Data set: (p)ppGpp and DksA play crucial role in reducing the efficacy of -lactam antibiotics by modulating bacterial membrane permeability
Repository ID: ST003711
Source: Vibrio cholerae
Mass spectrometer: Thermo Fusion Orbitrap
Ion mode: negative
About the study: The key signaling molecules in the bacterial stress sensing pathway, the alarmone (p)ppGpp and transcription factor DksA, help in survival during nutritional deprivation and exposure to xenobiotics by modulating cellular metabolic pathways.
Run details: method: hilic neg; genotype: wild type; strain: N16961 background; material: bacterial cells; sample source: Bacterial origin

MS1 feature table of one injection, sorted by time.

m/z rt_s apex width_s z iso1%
124.0515 1179 8.8e3 50 - -
139.0511 1179 7.9e3 51 - -
105.0456 1179 7.9e3 21 - -
164.0464 1179 7.9e3 34 - -
206.1551 1179 7.1e3 7 - -
144.0566 1179 6.0e3 21 - -
142.0409 1179 5.4e3 14 - -
408.9467 1181 1.0e4 12 - -
348.9254 1181 9.6e3 18 - -
384.8834 1181 8.2e3 11 - -
460.9153 1181 7.5e3 108 - -
414.8504 1181 7.0e3 78 - -
151.0512 1181 6.7e3 51 - -
336.8880 1181 6.4e3 92 - -
417.3224 1181 5.5e3 50 - -
116.9723 1183 4.9e4 51 - -
406.9494 1183 1.2e4 14 - -
414.3592 1183 1.2e4 23 - -
380.8894 1183 9.9e3 23 - -
396.9021 1183 7.7e3 21 - -
442.9075 1183 6.2e3 27 - -
298.8806 1183 5.6e3 66 - -
125.8991 1183 5.2e3 69 - -
229.0018 1185 9.3e3 104 - -
125.9001 1185 8.3e3 37 - -
171.0676 1185 7.7e3 41 - -
416.8479 1185 6.1e3 20 - -
566.7694 1185 5.9e3 97 - -
588.7513 1185 5.5e3 73 - -
344.9313 1185 5.3e3 28 - -
158.9700 1186 3.6e4 34 - -
459.3271 1186 2.5e4 16 1 33
123.9019 1186 1.9e4 50 - -
136.9910 1186 6.7e3 201 - -
426.8007 1186 6.4e3 78 - -
145.0516 1186 6.4e3 25 - -
137.8917 1186 5.7e3 66 - -
324.9821 1186 5.6e3 113 - -
532.8419 1186 5.2e3 27 - -
296.8825 1188 1.7e4 83 - -
519.3484 1188 9.5e3 14 - -
392.9378 1190 5.8e3 12 - -
604.7829 1190 5.6e3 16 - -
368.8358 1192 3.1e4 749 - -
408.8283 1192 9.1e3 82 - -
526.7690 1192 8.0e3 46 - -
189.0894 1192 6.5e3 55 - -
624.7462 1192 5.9e3 23 - -
572.8604 1192 5.5e3 9 - -
159.9922 1192 5.5e3 23 - -
530.7926 1192 5.2e3 30 - -
94.9804 1194 1.7e4 138 - -
196.9943 1194 1.4e4 83 - -
506.8054 1194 6.6e3 89 - -
257.2399 1194 5.7e3 32 - -
386.7239 1194 5.2e3 11 - -
254.8907 1195 7.7e3 87 - -
136.8916 1197 3.2e4 99 - -
564.7069 1197 5.2e3 14 - -
135.8947 1199 1.2e4 94 - -
354.8412 1199 6.3e3 74 - -
116.0796 1199 5.3e3 11 - -
236.9186 1201 2.0e4 74 - -
160.9493 1201 2.0e4 80 - -
466.8129 1201 1.6e4 698 - -
350.8697 1201 1.4e4 74 - -
334.8958 1201 1.3e4 60 - -
142.9960 1201 8.3e3 73 - -
468.7922 1201 8.2e3 80 - -
544.7223 1201 6.3e3 80 - -
334.8384 1202 1.9e4 74 - -
372.8127 1202 1.1e4 76 - -
458.7998 1202 7.3e3 90 - -
336.8365 1202 6.9e3 76 - -
108.0212 1202 5.9e3 46 - -
484.7584 1204 6.0e3 55 - -
252.8926 1206 3.1e4 80 - -
272.8562 1206 1.8e4 170 - -
132.9000 1206 7.0e3 112 - -
396.8388 1206 6.6e3 43 - -
78.9187 1206 6.3e3 165 - -
394.7945 1206 5.8e3 39 - -
248.8688 1206 5.5e3 35 - -
492.8367 1206 5.4e3 64 - -
394.8595 1208 1.3e4 184 - -
264.8428 1208 9.3e3 108 - -
568.7667 1208 5.2e3 46 - -
492.7716 1208 5.1e3 39 - -
101.0606 1209 4.8e4 44 - -
362.8201 1209 1.0e4 270 - -
484.7010 1209 9.0e3 82 - -
238.8594 1209 8.0e3 74 - -
80.9166 1209 7.0e3 191 - -
180.8399 1209 6.5e3 27 - -
378.2279 1211 1.3e4 64 - -
270.8588 1213 4.4e4 121 - -
159.9652 1213 2.1e4 101 - -
230.8454 1213 1.2e4 90 - -
432.8154 1213 9.0e3 64 - -
386.7815 1213 8.1e3 76 - -
506.7479 1213 8.1e3 82 - -
416.8413 1213 5.9e3 85 - -
326.8252 1215 2.4e4 92 - -
408.7709 1215 1.4e4 89 - -
116.9594 1215 1.3e4 92 - -
318.8644 1215 9.6e3 58 - -
410.7687 1215 8.8e3 90 - -
434.7947 1215 5.2e3 44 - -
346.2965 1217 1.3e4 7 - -
522.7794 1217 6.4e3 51 - -
580.6804 1217 6.1e3 48 - -
360.3122 1218 5.4e4 9 1 18
158.9700 1218 4.4e4 76 - -
310.8513 1218 1.5e4 96 - -
212.8741 1218 1.5e4 92 - -
446.7634 1218 7.2e3 87 - -
542.7252 1218 5.4e3 74 - -
114.9801 1220 4.6e4 82 - -
424.8024 1220 1.1e4 82 - -
220.8873 1220 1.1e4 82 - -
542.7430 1220 7.3e3 121 - -
386.7240 1220 6.1e3 76 - -
446.7451 1220 6.0e3 85 - -
498.7350 1220 6.0e3 89 - -
490.7740 1222 7.6e3 83 - -
466.7295 1222 7.0e3 64 - -
410.8261 1222 6.8e3 66 - -
372.7943 1222 5.7e3 71 - -
518.6805 1222 5.0e3 25 - -
228.8481 1224 2.9e4 90 - -
370.8150 1224 1.7e4 92 - -
272.8381 1224 1.7e4 87 - -
310.7939 1224 1.5e4 87 - -
298.8617 1224 5.4e3 25 - -
141.0555 1224 5.2e3 28 - -
598.7068 1225 5.3e3 18 - -
436.7526 1227 8.9e3 74 - -
348.7863 1227 8.1e3 112 - -
384.7265 1227 7.9e3 59 - -
392.7971 1227 7.7e3 69 - -
212.9574 1227 7.6e3 92 - -
520.6956 1227 6.0e3 23 - -
442.7685 1229 1.6e4 98 - -
330.8148 1229 1.4e4 113 - -
400.7578 1229 1.1e4 94 - -
312.8488 1229 8.7e3 80 - -
482.7036 1229 7.5e3 94 - -
582.6781 1229 6.1e3 53 - -
336.8177 1229 5.7e3 32 - -
384.7839 1231 1.0e4 94 - -
274.8356 1231 8.2e3 90 - -
542.6597 1231 7.0e3 85 - -
92.9327 1231 7.0e3 103 - -
566.7043 1231 6.6e3 66 - -
402.7559 1233 1.0e4 87 - -
426.7938 1233 9.6e3 108 - -
312.7915 1233 9.0e3 94 - -
520.6779 1233 6.8e3 122 - -
468.7270 1233 6.4e3 60 - -
108.0214 1233 6.0e3 28 - -
508.7456 1233 5.4e3 74 - -
236.8613 1234 3.7e4 80 - -
328.8174 1234 1.6e4 103 - -
444.7659 1234 1.5e4 101 - -
328.8228 1234 1.3e4 87 - -
540.7456 1234 9.2e3 96 - -
482.7610 1234 6.6e3 87 - -
214.8714 1234 5.7e3 66 - -
442.8258 1234 5.5e3 50 - -
174.9924 1234 5.3e3 16 - -
159.9922 1234 5.0e3 37 - -
92.9278 1236 3.7e4 48 - -
250.8091 1236 8.3e3 35 - -
564.7067 1236 6.0e3 55 - -
368.7525 1238 5.3e3 53 - -
616.5927 1238 5.0e3 20 - -
346.7887 1240 2.4e4 124 - -
230.8403 1240 1.8e4 113 - -
302.7807 1240 1.6e4 103 - -
232.8374 1240 1.3e4 90 - -
420.7787 1240 6.1e3 122 - -
444.7477 1240 5.9e3 90 - -
404.7470 1241 1.1e4 89 - -
348.7679 1241 1.1e4 89 - -
550.6198 1241 5.5e3 14 - -
248.8114 1243 2.8e4 108 - -
344.7913 1243 2.7e4 117 - -
286.8069 1243 9.9e3 83 - -
428.7916 1243 9.4e3 83 - -
558.6335 1243 7.6e3 85 - -
294.8199 1243 7.4e3 66 - -
594.6104 1243 6.3e3 14 - -
502.7243 1245 7.6e3 98 - -
500.7271 1245 5.9e3 23 - -
460.6565 1245 5.8e3 92 - -
98.9667 1247 5.1e4 175 - -
346.7706 1247 1.2e4 89 - -
518.6983 1247 1.2e4 82 - -
288.8040 1247 9.7e3 69 - -
418.7814 1247 7.3e3 46 - -
574.6637 1247 6.5e3 28 - -
578.6544 1247 5.1e3 41 - -
136.9225 1248 1.3e4 105 - -
458.7165 1248 6.2e3 74 - -
516.7010 1250 8.5e3 62 - -
474.6904 1250 6.3e3 83 - -
590.6337 1250 5.3e3 46 - -
540.6624 1250 5.2e3 44 - -
518.6806 1250 5.1e3 32 - -
376.7134 1252 1.0e4 44 - -
422.7188 1252 8.9e3 89 - -
99.0198 1252 5.3e3 12 - -
257.2399 1252 5.2e3 64 - -
134.9255 1254 3.9e4 128 - -
378.7110 1254 8.7e3 67 - -
496.6332 1256 6.8e3 106 - -
576.6579 1256 6.6e3 66 - -
304.7781 1257 1.3e4 101 - -
169.8767 1257 8.7e3 9 - -
492.6565 1257 8.6e3 105 - -
134.9444 1257 6.2e3 23 - -
592.6310 1257 5.9e3 85 - -
438.7500 1257 5.4e3 27 - -
434.7552 1259 7.3e3 103 - -
362.7368 1259 5.8e3 50 - -
534.6463 1259 5.1e3 41 - -
406.7446 1259 5.1e3 96 - -
246.8143 1261 3.7e4 112 - -
90.9357 1261 1.8e4 98 - -
324.7415 1261 1.5e4 103 - -
161.9445 1261 1.4e4 119 - -
338.7754 1261 1.3e4 131 - -
382.7000 1261 7.2e3 96 - -
420.7213 1263 2.1e4 94 - -
141.0920 1263 6.5e3 161 - -
400.6716 1263 5.5e3 71 - -
322.8014 1264 7.8e3 117 - -
402.7495 1264 7.6e3 103 - -
158.1266 1264 6.4e3 110 - -
520.6958 1264 5.5e3 27 - -
322.7441 1266 3.2e4 101 - -
418.7240 1266 1.5e4 94 - -
306.7701 1266 1.4e4 99 - -
496.6513 1266 9.4e3 64 - -
460.7140 1266 7.1e3 99 - -
340.7728 1266 6.5e3 117 - -
308.7675 1266 6.3e3 110 - -
71.0136 1266 6.2e3 73 - -
470.6666 1266 5.9e3 55 - -
108.0214 1266 5.1e3 32 - -
384.8835 1266 5.1e3 27 - -
336.7782 1268 1.1e4 128 - -
494.6538 1268 1.1e4 106 - -
178.8427 1268 6.6e3 55 - -
646.4963 1268 6.3e3 74 - -
100.9645 1268 6.3e3 34 - -
304.7729 1270 1.3e4 92 - -
143.9155 1270 6.0e3 34 - -
500.7272 1270 5.6e3 20 - -
398.6741 1272 1.4e4 101 - -
169.8768 1272 8.3e3 18 - -
554.6101 1272 7.7e3 41 - -
134.9444 1272 6.6e3 27 - -
243.0063 1272 5.1e3 43 - -
320.7469 1273 2.8e4 98 - -
380.7025 1273 9.8e3 71 - -
474.6041 1273 9.6e3 73 - -
630.5218 1273 5.7e3 60 - -
93.0092 1273 5.6e3 46 - -
94.9249 1275 4.2e4 41 - -
117.9546 1275 9.3e3 151 - -
436.6694 1275 5.5e3 89 - -
450.6460 1275 5.4e3 73 - -
396.6767 1277 1.9e4 85 - -
468.6121 1279 9.8e3 82 - -
169.8770 1279 8.2e3 19 - -
668.4778 1279 7.3e3 64 - -
452.6437 1280 5.4e3 73 - -
360.7394 1280 5.4e3 60 - -
285.2713 1280 5.2e3 28 - -
454.6348 1282 1.1e4 78 - -
568.5864 1282 9.3e3 69 - -
552.6132 1282 8.1e3 85 - -
572.5814 1282 6.1e3 74 - -
466.5911 1282 5.7e3 25 - -
586.5296 1282 5.0e3 12 - -
472.6066 1284 1.9e4 99 - -
478.6796 1284 1.0e4 82 - -
566.5894 1284 6.6e3 34 - -
232.9248 1284 5.5e3 9 - -
127.0011 1286 4.3e4 55 - -
394.6795 1286 1.4e4 87 - -
410.7109 1286 7.6e3 128 - -
85.0293 1286 5.6e3 99 - -
250.9817 1289 1.1e4 80 - -
298.1565 1289 5.7e3 41 - -
280.8876 1291 9.2e3 44 - -
570.5839 1291 9.1e3 62 - -
320.8043 1291 8.2e3 92 - -
392.6586 1291 7.2e3 80 - -
206.8790 1291 5.5e3 85 - -
127.0011 1293 4.6e4 9 - -
470.6093 1293 1.7e4 98 - -
458.6300 1293 5.6e3 48 - -
378.7052 1295 8.4e3 99 - -
544.5419 1296 1.2e4 89 - -
169.8768 1296 5.2e3 9 - -
719.4873 1298 1.3e4 11 1 49
524.5490 1298 6.8e3 69 - -
154.9472 1298 6.0e3 82 - -
546.5393 1300 1.2e4 62 - -
456.6325 1300 1.0e4 71 - -
658.4664 1300 6.6e3 90 - -
414.7055 1303 9.6e3 87 - -
450.6169 1303 5.6e3 82 - -
622.4693 1305 7.3e3 94 - -
428.7526 1305 5.3e3 7 - -
328.9006 1305 5.3e3 64 - -
123.0562 1305 5.0e3 28 - -
388.6638 1307 2.1e4 67 - -
354.8202 1307 9.1e3 87 - -
466.5914 1307 6.9e3 27 - -
352.9452 1307 6.3e3 16 - -
243.0063 1309 5.5e3 32 - -
602.5012 1311 1.0e4 35 - -
532.5627 1311 6.5e3 48 - -
296.9189 1311 5.8e3 69 - -
674.4388 1311 5.4e3 76 - -
462.5967 1312 1.3e4 106 - -
108.0214 1312 6.7e3 30 - -
394.7368 1312 6.3e3 117 - -
770.3342 1312 5.5e3 55 - -
464.5940 1314 1.2e4 103 - -
604.4983 1314 9.4e3 106 - -
193.8155 1314 8.0e3 51 - -
101.9807 1314 5.5e3 37 - -
178.8427 1314 5.3e3 21 - -
586.5286 1314 5.2e3 11 - -
127.0011 1316 5.3e4 20 - -
548.5366 1316 7.1e3 101 - -
390.2946 1316 6.1e3 90 - -
256.8431 1318 8.0e3 85 - -
128.9594 1321 4.9e4 41 - -
156.0012 1325 5.2e3 30 - -
618.4747 1326 6.5e3 110 - -
162.8390 1328 6.0e4 30 - -
201.8021 1328 1.6e4 51 - -
459.0424 1328 5.9e3 74 - -
145.0869 1328 5.6e3 53 - -
74.9617 1328 5.3e3 103 - -
370.8515 1330 5.9e3 46 - -
435.6459 1330 5.5e3 35 - -
752.3640 1332 6.3e3 90 - -
101.9807 1332 5.6e3 27 - -
664.4550 1334 7.0e3 69 - -
338.6890 1334 6.4e3 59 - -
435.2696 1334 5.9e3 103 - -
594.4874 1334 5.0e3 21 - -
330.7757 1335 6.1e3 66 - -
612.4850 1335 5.1e3 23 - -
532.5627 1337 5.1e3 9 - -
828.2939 1339 6.8e3 66 - -
444.6250 1339 6.3e3 89 - -
746.3463 1339 5.2e3 30 - -
662.4590 1341 7.3e3 46 - -
169.8771 1341 7.1e3 71 - -
637.4575 1346 5.2e3 12 - -
538.5258 1348 9.1e3 16 - -
243.0063 1353 5.8e3 30 - -
218.9863 1357 5.3e3 51 - -
370.8519 1365 5.1e3 12 - -
